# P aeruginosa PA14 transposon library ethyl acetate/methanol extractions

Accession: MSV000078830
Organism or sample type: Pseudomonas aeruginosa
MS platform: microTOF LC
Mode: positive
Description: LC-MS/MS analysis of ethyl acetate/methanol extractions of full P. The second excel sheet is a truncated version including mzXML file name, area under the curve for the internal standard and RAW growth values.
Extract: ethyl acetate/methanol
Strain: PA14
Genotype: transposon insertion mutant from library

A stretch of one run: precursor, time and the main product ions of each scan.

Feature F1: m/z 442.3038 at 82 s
# ProductMz;abundance
133.063;9
183.150;6
185.096;6
185.165;9
208.137;8
212.105;12
213.100;15
214.093;11
230.117;100
231.119;19
233.070;8
244.130;16
295.065;7
423.198;8

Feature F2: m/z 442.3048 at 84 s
# ProductMz;abundance
86.087;7
133.056;6
147.076;10
185.168;11
213.093;14
215.139;4
230.118;100
231.128;5
232.112;6
244.133;10
285.078;5
286.102;6
331.098;5
345.056;5

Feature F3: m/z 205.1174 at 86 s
# ProductMz;abundance
116.062;13
117.060;32
118.072;32
119.070;12
130.070;21
132.087;17
142.067;27
143.077;50
144.083;21
146.064;100
170.059;13
171.070;9
184.975;9
188.067;21

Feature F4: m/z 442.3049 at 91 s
# ProductMz;abundance
70.068;8
71.069;6
86.100;8
115.090;8
147.075;6
185.192;8
188.073;6
199.141;6
211.108;6
213.092;13
230.115;100
231.119;11
244.124;12
330.181;8

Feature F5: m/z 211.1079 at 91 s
# ProductMz;abundance
86.098;9
92.053;11
168.069;100
169.078;8
182.081;10
183.096;57
184.096;15
193.075;6
196.070;19
197.071;14

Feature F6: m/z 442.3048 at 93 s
# ProductMz;abundance
70.073;6
185.167;12
197.122;10
213.091;18
229.157;5
230.117;100
231.120;10
233.068;15
235.093;5
244.136;5
245.131;6
297.116;5
313.160;4
319.656;7

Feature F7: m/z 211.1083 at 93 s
# ProductMz;abundance
118.029;17
141.054;17
150.989;11
166.073;16
168.071;100
169.076;70
179.067;32
181.068;12
182.082;26
183.094;63
196.065;59
197.073;27

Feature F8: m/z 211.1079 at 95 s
# ProductMz;abundance
152.056;4
159.100;3
166.065;3
167.064;3
168.070;100
168.977;3
169.074;10
179.066;5
182.082;3
183.094;23
184.097;5
196.066;27
197.071;4
209.076;4

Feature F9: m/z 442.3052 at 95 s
# ProductMz;abundance
70.066;7
86.098;9
115.090;6
133.065;12
147.080;10
173.129;9
185.169;15
200.141;8
213.094;17
230.115;100
231.119;14
233.066;12
244.130;35
282.061;8

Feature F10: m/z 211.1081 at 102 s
# ProductMz;abundance
77.041;4
86.098;5
118.057;5
139.138;4
144.076;5
168.070;100
169.075;10
171.055;5
180.066;5
182.082;4
183.095;28
184.095;11
196.067;41
197.070;5

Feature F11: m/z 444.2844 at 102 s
# ProductMz;abundance
86.096;8
130.052;9
147.080;46
173.127;32
185.164;16
201.126;8
212.108;9
213.091;19
227.102;31
230.114;49
231.102;11
233.071;7
244.134;100
245.133;23

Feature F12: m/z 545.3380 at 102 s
# ProductMz;abundance
119.086;28
150.059;8
153.100;12
181.100;15
185.096;9
195.084;11
199.115;9
203.110;9
215.144;100
230.116;69
282.126;9
296.133;11
316.189;19
354.125;10

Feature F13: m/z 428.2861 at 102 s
# ProductMz;abundance
86.098;15
102.059;10
127.981;8
130.066;11
140.072;7
147.082;37
150.098;8
157.128;10
166.049;7
210.064;8
227.107;16
233.072;12
244.133;100
323.063;9

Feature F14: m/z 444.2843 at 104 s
# ProductMz;abundance
70.070;6
86.099;12
130.054;10
147.079;27
169.136;7
173.130;27
197.135;6
201.125;9
213.094;6
227.109;27
230.122;13
244.132;100
245.134;10
420.657;7

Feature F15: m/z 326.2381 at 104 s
# ProductMz;abundance
70.068;21
84.087;8
98.068;11
108.062;10
128.117;8
159.092;8
172.042;18
190.035;13
193.072;10
206.055;8
213.128;100
214.124;22
269.078;9
288.077;13

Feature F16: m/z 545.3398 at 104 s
# ProductMz;abundance
119.087;8
195.080;15
199.108;11
213.110;8
215.146;100
216.139;10
230.116;94
231.119;27
272.161;8
285.166;10
298.182;9
316.191;30
317.196;8
331.162;13

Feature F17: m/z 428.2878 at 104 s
# ProductMz;abundance
122.079;11
147.077;60
157.136;14
180.083;8
183.146;9
198.126;8
211.136;11
226.120;8
227.105;8
228.102;10
235.122;8
239.097;8
244.129;100
328.042;10

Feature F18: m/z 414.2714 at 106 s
# ProductMz;abundance
70.069;7
72.083;4
86.097;8
144.122;5
147.079;12
148.079;5
171.140;4
213.126;24
214.124;13
219.117;6
227.108;6
244.129;100
245.131;9
254.100;5

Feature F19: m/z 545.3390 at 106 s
# ProductMz;abundance
119.087;20
202.125;12
213.094;12
215.142;95
216.136;15
217.077;16
230.118;100
231.121;18
283.102;17
287.144;11
316.193;24
331.159;15
332.173;11
424.654;13

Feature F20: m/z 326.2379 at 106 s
# ProductMz;abundance
70.068;20
110.072;9
116.078;18
136.080;9
146.028;15
147.114;8
169.093;8
172.041;12
177.059;8
183.145;8
213.127;100
214.134;15
218.064;8
249.095;8

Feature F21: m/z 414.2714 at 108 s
# ProductMz;abundance
70.068;9
86.098;13
116.071;7
130.053;20
143.123;9
147.080;44
183.142;3
185.088;3
213.129;14
226.127;4
227.102;18
229.156;8
244.133;100
245.139;11

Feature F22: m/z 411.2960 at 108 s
# ProductMz;abundance
70.061;4
86.098;7
143.121;8
147.079;15
153.191;4
158.097;4
175.114;5
181.094;5
213.127;58
214.133;8
227.107;9
244.132;100
247.108;7
250.002;5

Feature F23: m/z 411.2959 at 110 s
# ProductMz;abundance
70.072;4
116.075;6
130.059;4
136.080;5
155.972;4
171.155;7
191.093;4
192.081;5
213.128;100
214.130;13
218.093;4
227.114;5
244.132;19
265.048;6

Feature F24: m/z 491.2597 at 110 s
# ProductMz;abundance
120.086;16
126.063;13
171.079;20
182.048;68
203.108;8
229.157;100
244.135;27
245.061;13
245.130;21
246.047;15
246.112;13
263.076;8
341.180;38
458.115;8

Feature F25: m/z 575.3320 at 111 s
# ProductMz;abundance
120.085;15
212.138;9
216.098;12
217.138;50
218.140;11
226.120;17
244.128;10
245.129;50
246.134;10
248.131;10
314.133;10
324.110;12
331.169;26
428.216;100

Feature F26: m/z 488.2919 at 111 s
# ProductMz;abundance
120.086;24
130.051;13
147.079;15
171.075;18
182.048;65
203.107;14
217.135;52
229.160;100
230.157;21
244.134;64
245.124;30
246.128;14
341.186;34
342.185;20

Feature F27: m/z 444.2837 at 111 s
# ProductMz;abundance
130.053;18
138.073;5
147.080;15
148.082;6
157.137;5
173.132;25
183.150;5
213.131;9
227.118;14
231.102;26
244.133;100
245.139;8
281.120;5
316.152;5

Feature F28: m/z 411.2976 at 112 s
# ProductMz;abundance
70.067;6
72.084;6
86.098;2
116.075;17
157.096;2
171.152;11
172.157;3
199.145;2
203.101;3
213.126;100
214.130;17
258.109;2
304.178;2
349.211;2

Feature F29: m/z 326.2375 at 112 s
# ProductMz;abundance
116.073;25
143.083;9
173.053;8
179.024;8
183.150;11
184.152;16
190.032;10
213.126;100
214.126;22
222.150;8
242.093;9
249.055;8
286.090;8
310.138;9

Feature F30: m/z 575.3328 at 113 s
# ProductMz;abundance
70.070;12
98.068;11
120.089;26
198.133;11
217.132;100
226.121;26
234.104;14
244.138;23
245.132;46
313.148;14
331.161;38
428.209;78
429.216;40
470.247;19

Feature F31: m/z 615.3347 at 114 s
# ProductMz;abundance
129.105;10
150.058;9
181.102;5
209.097;11
222.129;7
229.161;5
240.137;17
247.113;100
248.117;18
249.114;5
286.146;7
351.170;10
369.178;18
370.183;9

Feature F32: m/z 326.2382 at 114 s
# ProductMz;abundance
70.070;13
71.069;8
116.077;9
126.055;7
141.107;8
167.110;7
169.135;7
172.042;11
183.153;13
190.039;28
211.136;7
213.125;100
214.136;10
229.163;7

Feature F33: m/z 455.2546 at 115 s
# ProductMz;abundance
112.088;11
127.081;11
181.105;26
215.141;100
216.143;14
221.106;10
225.108;10
227.108;10
279.104;10
314.187;11
338.151;10
359.664;12
372.125;10
416.653;13

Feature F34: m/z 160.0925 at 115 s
# ProductMz;abundance
77.035;67
84.046;35
90.949;37
95.049;67
96.052;46
106.071;74
115.063;76
117.064;100
130.066;35
132.050;65
133.085;46
140.049;43
144.084;57
158.073;41

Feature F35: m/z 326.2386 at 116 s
# ProductMz;abundance
70.064;3
101.070;3
103.053;3
116.078;10
123.089;3
146.029;4
172.048;7
183.153;5
199.106;3
211.151;5
213.126;100
214.127;12
215.136;5
239.078;3

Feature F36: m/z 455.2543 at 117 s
# ProductMz;abundance
84.046;9
86.104;4
102.059;6
167.089;10
170.140;4
209.098;4
211.124;4
215.141;100
216.143;15
217.167;5
245.118;7
292.138;6
297.160;4
320.124;4

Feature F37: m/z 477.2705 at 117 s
# ProductMz;abundance
150.059;23
151.062;18
157.098;35
168.068;29
201.126;18
205.059;17
215.140;20
223.121;14
229.159;100
231.161;17
237.122;31
263.070;25
358.187;16
378.135;38

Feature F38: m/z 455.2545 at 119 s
# ProductMz;abundance
70.066;9
84.047;13
110.073;9
167.083;15
183.155;10
195.076;8
209.178;8
211.149;20
213.089;19
215.143;100
226.130;8
241.083;11
245.118;31
281.114;8

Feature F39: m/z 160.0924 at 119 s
# ProductMz;abundance
77.036;57
95.055;42
117.057;100
118.064;68
132.087;51
144.053;40
145.052;57

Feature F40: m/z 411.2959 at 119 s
# ProductMz;abundance
70.067;18
100.079;10
116.072;24
118.091;10
153.110;10
171.155;14
181.109;13
197.105;10
199.070;9
200.150;10
213.128;100
214.132;23
262.150;9
286.166;10

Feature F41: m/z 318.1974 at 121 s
# ProductMz;abundance
70.071;18
84.083;12
120.084;18
125.075;17
153.106;37
181.099;10
203.122;13
227.121;27
228.121;12
244.167;12
255.122;15
282.164;15
300.175;100
301.168;14

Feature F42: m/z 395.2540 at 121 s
# ProductMz;abundance
70.069;26
110.076;83
120.084;16
155.098;62
208.107;15
217.123;60
245.118;29
249.102;34
266.130;100
267.121;13
328.140;24
363.182;21
376.207;13
378.225;14

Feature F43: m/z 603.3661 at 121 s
# ProductMz;abundance
136.078;12
147.082;12
169.134;11
197.132;16
227.105;4
233.130;7
244.134;100
245.133;12
246.143;4
247.138;3
261.128;6
360.201;4
407.195;7
504.250;6

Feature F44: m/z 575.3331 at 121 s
# ProductMz;abundance
70.072;16
120.085;28
215.145;24
217.134;96
226.117;37
230.120;62
231.124;24
234.110;32
244.132;17
245.131;67
314.152;17
331.167;74
428.217;100
429.224;22

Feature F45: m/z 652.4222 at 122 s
# ProductMz;abundance
181.106;8
207.106;7
208.113;18
209.099;7
217.122;28
218.125;6
226.120;6
276.174;8
314.176;100
315.178;11
321.199;5
322.183;13
339.202;17
634.360;10

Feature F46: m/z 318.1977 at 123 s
# ProductMz;abundance
70.069;15
84.083;13
102.097;16
130.085;13
147.117;25
181.103;41
199.117;20
217.132;16
226.156;13
227.120;66
244.167;42
255.115;22
300.175;100
301.174;18

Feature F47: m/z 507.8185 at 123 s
# ProductMz;abundance
181.103;12
191.088;15
217.123;100
235.121;19
266.129;27
300.152;17
314.176;49
315.179;14
337.204;15
345.169;17
346.156;20
363.183;39
474.209;15
491.244;13

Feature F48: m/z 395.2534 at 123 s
# ProductMz;abundance
110.077;41
155.097;48
156.106;20
199.107;12
217.121;42
221.099;16
249.104;48
266.133;100
267.133;17
314.186;21
323.185;13
328.135;18
339.205;16
363.178;29

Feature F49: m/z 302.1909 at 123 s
# ProductMz;abundance
70.068;59
72.084;37
84.047;21
98.062;37
130.053;19
136.078;87
147.081;39
148.072;18
169.139;67
197.133;66
227.104;22
233.137;60
236.151;20
244.132;100

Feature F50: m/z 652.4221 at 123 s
# ProductMz;abundance
181.102;4
183.151;5
208.108;11
209.099;4
211.147;6
217.122;23
276.176;9
314.175;100
315.179;10
321.192;5
322.182;10
339.205;16
634.358;11
635.353;5

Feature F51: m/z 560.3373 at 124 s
# ProductMz;abundance
70.068;6
86.097;3
140.075;6
169.102;4
185.097;7
199.113;4
203.106;24
204.111;3
217.122;100
218.122;4
231.102;51
232.107;5
245.123;6
330.201;7

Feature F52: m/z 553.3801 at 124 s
# ProductMz;abundance
130.052;4
147.081;9
183.152;21
197.132;4
201.126;4
211.149;20
212.108;14
213.097;7
217.119;4
230.116;4
244.132;100
245.133;7
310.218;5
326.198;5

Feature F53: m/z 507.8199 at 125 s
# ProductMz;abundance
110.075;15
155.097;18
181.102;11
191.085;19
208.114;13
217.123;100
235.124;11
266.127;28
314.174;64
345.174;16
363.181;28
473.225;17
474.211;38
491.243;11

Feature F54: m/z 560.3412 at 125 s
# ProductMz;abundance
86.100;5
140.073;2
158.090;4
168.068;4
199.110;3
203.106;25
204.111;4
217.122;100
218.125;9
231.102;58
232.107;5
245.113;4
330.199;5
344.181;4

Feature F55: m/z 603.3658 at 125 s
# ProductMz;abundance
136.082;10
147.080;15
169.139;11
197.132;24
226.121;5
229.160;5
233.133;5
244.133;100
245.134;21
261.124;12
326.173;5
360.199;6
407.192;9
457.249;7

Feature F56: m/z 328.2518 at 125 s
# ProductMz;abundance
72.088;6
84.047;8
165.106;7
169.139;7
181.102;11
183.151;22
208.115;16
209.123;6
213.118;10
215.143;37
229.160;100
230.158;18
276.181;9
322.185;7

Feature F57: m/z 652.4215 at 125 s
# ProductMz;abundance
86.097;7
181.100;6
208.108;15
209.098;6
213.129;5
217.121;24
226.121;10
314.176;100
315.177;8
321.200;7
322.179;19
339.203;13
427.256;6
634.367;11

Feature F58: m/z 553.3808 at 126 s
# ProductMz;abundance
147.082;7
183.153;8
197.132;4
201.131;3
211.148;26
212.108;7
227.101;5
229.155;5
244.133;100
245.136;11
246.144;3
282.222;4
310.212;4
440.256;4

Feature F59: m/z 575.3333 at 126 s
# ProductMz;abundance
71.075;14
72.088;12
120.088;24
140.072;16
142.109;13
195.115;17
217.133;76
226.127;26
227.109;14
244.128;17
245.133;61
331.167;64
428.217;100
429.206;15

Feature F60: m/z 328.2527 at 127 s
# ProductMz;abundance
70.067;20
84.047;7
95.066;13
111.085;8
169.138;20
181.060;8
183.151;14
184.066;8
209.114;14
211.146;8
215.141;68
229.160;100
230.165;9
250.154;9

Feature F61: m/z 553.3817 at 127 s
# ProductMz;abundance
86.102;2
130.053;3
147.078;13
153.072;2
169.134;3
183.152;16
197.134;5
211.146;28
212.145;2
244.133;100
245.137;18
292.208;3
310.220;3
343.201;2

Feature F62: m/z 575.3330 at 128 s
# ProductMz;abundance
120.085;17
211.141;14
217.133;65
218.145;12
226.123;25
227.113;13
229.121;23
245.131;39
246.136;13
331.170;54
371.182;12
428.217;100
429.220;25
447.239;16

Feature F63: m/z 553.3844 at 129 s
# ProductMz;abundance
70.070;2
147.081;13
169.138;4
183.152;12
197.134;2
211.148;28
212.149;4
227.108;8
244.134;100
245.137;9
292.204;3
310.217;4
343.198;4
407.266;2

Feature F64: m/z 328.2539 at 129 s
# ProductMz;abundance
70.069;9
98.062;4
147.033;4
155.082;3
169.134;6
183.151;7
197.139;6
215.142;100
216.143;13
229.157;18
230.159;8
254.158;4
262.140;4
272.183;4

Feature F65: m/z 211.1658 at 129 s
# ProductMz;abundance
70.074;9
71.069;9
72.050;7
98.063;17
115.104;6
120.081;9
138.131;41
140.042;7
154.077;100
168.067;8
183.157;61
184.152;13
185.070;9
197.069;11

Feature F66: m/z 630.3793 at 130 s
# ProductMz;abundance
120.082;4
129.106;8
147.078;9
155.082;3
226.122;4
227.111;6
240.138;5
244.134;100
245.136;10
369.193;5
387.209;4
391.201;17
392.214;4
415.217;4

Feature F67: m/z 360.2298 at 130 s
# ProductMz;abundance
70.073;8
104.058;13
113.076;10
120.095;14
133.085;7
150.129;10
165.138;8
182.072;9
202.112;9
211.146;13
213.133;7
227.109;11
229.157;100
247.111;14

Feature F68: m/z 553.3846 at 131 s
# ProductMz;abundance
70.069;3
130.054;2
147.080;11
169.138;2
183.153;12
197.131;2
211.147;18
212.150;2
227.104;4
244.133;100
245.134;8
246.137;1
310.217;3
440.253;1

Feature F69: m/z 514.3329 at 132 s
# ProductMz;abundance
155.086;43
169.136;17
187.075;11
197.130;20
243.139;27
244.148;10
254.152;21
256.132;23
284.127;99
285.130;14
302.139;12
383.197;16
415.221;100
416.225;18

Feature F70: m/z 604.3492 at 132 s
# ProductMz;abundance
116.075;15
136.080;39
169.137;52
197.131;53
227.105;64
233.131;69
261.127;94
326.174;100
327.182;16
360.193;45
441.237;32
461.245;19
489.237;51
490.242;18

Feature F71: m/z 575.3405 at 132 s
# ProductMz;abundance
70.068;13
212.138;14
216.101;21
217.137;74
218.139;18
226.124;20
229.150;13
234.105;25
245.130;44
263.130;12
323.169;11
331.160;51
428.216;100
429.215;12

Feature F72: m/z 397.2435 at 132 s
# ProductMz;abundance
70.069;41
143.120;23
155.098;15
168.101;12
181.103;13
184.161;15
216.037;10
217.119;11
229.162;100
238.126;15
250.133;11
264.102;13
266.125;21
267.127;13

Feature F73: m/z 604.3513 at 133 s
# ProductMz;abundance
116.075;16
136.079;54
169.136;68
197.132;59
227.106;69
229.123;17
233.131;67
261.128;93
326.176;100
360.195;41
441.233;25
461.245;16
489.236;54
490.244;15

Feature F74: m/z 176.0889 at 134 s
# ProductMz;abundance
91.065;9
107.091;6
120.046;15
130.072;37
131.078;5
134.065;13
141.062;8
144.046;5
158.065;29
159.072;100
160.080;8
174.096;14

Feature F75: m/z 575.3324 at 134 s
# ProductMz;abundance
120.085;14
195.118;16
217.136;93
218.137;13
226.122;23
234.113;20
245.130;52
313.159;13
323.177;12
331.159;65
342.185;14
428.218;100
429.216;19
487.269;12

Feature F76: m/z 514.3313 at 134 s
# ProductMz;abundance
132.100;22
144.069;14
155.082;21
159.078;18
169.137;16
197.121;15
229.155;35
243.140;19
261.136;18
284.132;100
302.144;21
355.206;17
383.193;16
415.225;57

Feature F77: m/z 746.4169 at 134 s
# ProductMz;abundance
217.137;79
218.142;13
226.153;14
244.169;100
245.134;20
259.078;25
292.135;23
328.138;10
356.132;23
439.202;13
475.195;12
486.276;14
682.359;43
683.355;22

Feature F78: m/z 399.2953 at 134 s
# ProductMz;abundance
70.070;7
143.122;28
152.073;6
164.108;6
167.086;6
183.152;7
196.078;6
211.146;10
215.129;6
227.109;6
229.158;100
230.157;17
278.115;6
282.169;6

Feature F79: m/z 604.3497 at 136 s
# ProductMz;abundance
116.076;28
136.078;44
169.137;52
197.131;55
227.104;100
233.129;76
261.124;94
262.130;23
326.172;66
360.192;52
441.231;30
461.234;32
489.239;49
490.231;22

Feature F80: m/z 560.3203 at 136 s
# ProductMz;abundance
120.086;6
141.105;12
169.100;24
170.104;2
217.135;5
229.161;3
245.116;100
246.120;10
298.151;6
316.173;4
317.173;2
392.181;9
413.228;3
489.235;3

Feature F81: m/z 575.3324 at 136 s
# ProductMz;abundance
98.062;30
120.083;45
136.080;19
216.105;29
217.133;99
226.119;41
234.111;25
245.128;91
314.135;20
323.180;20
331.167;85
428.219;100
429.215;33
486.262;20

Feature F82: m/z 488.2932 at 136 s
# ProductMz;abundance
70.069;13
120.084;19
147.079;14
195.116;9
211.148;13
217.135;69
218.141;13
227.107;8
233.133;11
244.134;100
245.126;38
341.186;97
342.194;16
376.193;9

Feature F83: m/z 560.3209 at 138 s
# ProductMz;abundance
120.087;4
141.105;9
169.101;29
170.105;2
217.133;9
229.156;2
245.118;100
246.122;11
247.120;2
263.141;2
298.158;3
316.170;4
392.183;7
489.241;2

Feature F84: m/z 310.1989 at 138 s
# ProductMz;abundance
70.070;11
84.086;17
86.098;11
104.058;22
120.088;20
129.113;10
130.093;15
147.117;20
210.129;7
217.136;18
226.158;13
244.170;100
263.142;9
300.172;15

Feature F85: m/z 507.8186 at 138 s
# ProductMz;abundance
155.096;27
181.105;24
208.110;23
211.149;18
217.121;100
246.121;17
266.131;51
314.174;37
345.168;19
346.151;21
363.180;36
446.224;21
473.234;31
474.211;34

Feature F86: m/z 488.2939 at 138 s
# ProductMz;abundance
70.069;17
120.084;38
147.082;28
217.137;88
218.131;20
227.104;18
233.135;38
244.133;100
245.130;50
246.131;20
261.128;35
262.129;18
341.188;74
376.182;19

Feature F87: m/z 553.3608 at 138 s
# ProductMz;abundance
183.147;17
211.149;31
212.113;26
213.109;11
227.107;10
229.159;100
230.121;37
244.137;28
245.120;19
309.155;10
325.196;13
326.184;13
343.203;13
440.253;17

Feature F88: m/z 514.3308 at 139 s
# ProductMz;abundance
102.059;7
112.088;5
155.085;14
159.077;20
187.078;25
197.129;8
222.122;5
229.157;100
230.167;18
244.140;7
284.127;15
412.165;6
415.222;20
507.212;5

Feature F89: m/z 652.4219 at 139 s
# ProductMz;abundance
208.116;18
217.122;18
226.122;11
229.149;9
244.131;20
310.212;13
314.175;100
315.187;16
322.183;22
339.203;8
436.246;10
498.720;7
634.363;16
635.377;8

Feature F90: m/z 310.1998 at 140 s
# ProductMz;abundance
70.069;33
71.075;10
84.085;24
104.057;37
120.085;16
130.095;15
147.117;25
181.102;10
209.127;10
217.136;46
226.158;20
244.170;100
245.168;9
300.173;19

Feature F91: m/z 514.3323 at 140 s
# ProductMz;abundance
70.070;4
72.084;4
86.099;3
120.088;1
159.080;12
169.136;3
183.149;4
187.073;14
199.079;2
229.159;100
230.165;7
231.155;3
243.146;2
285.140;2
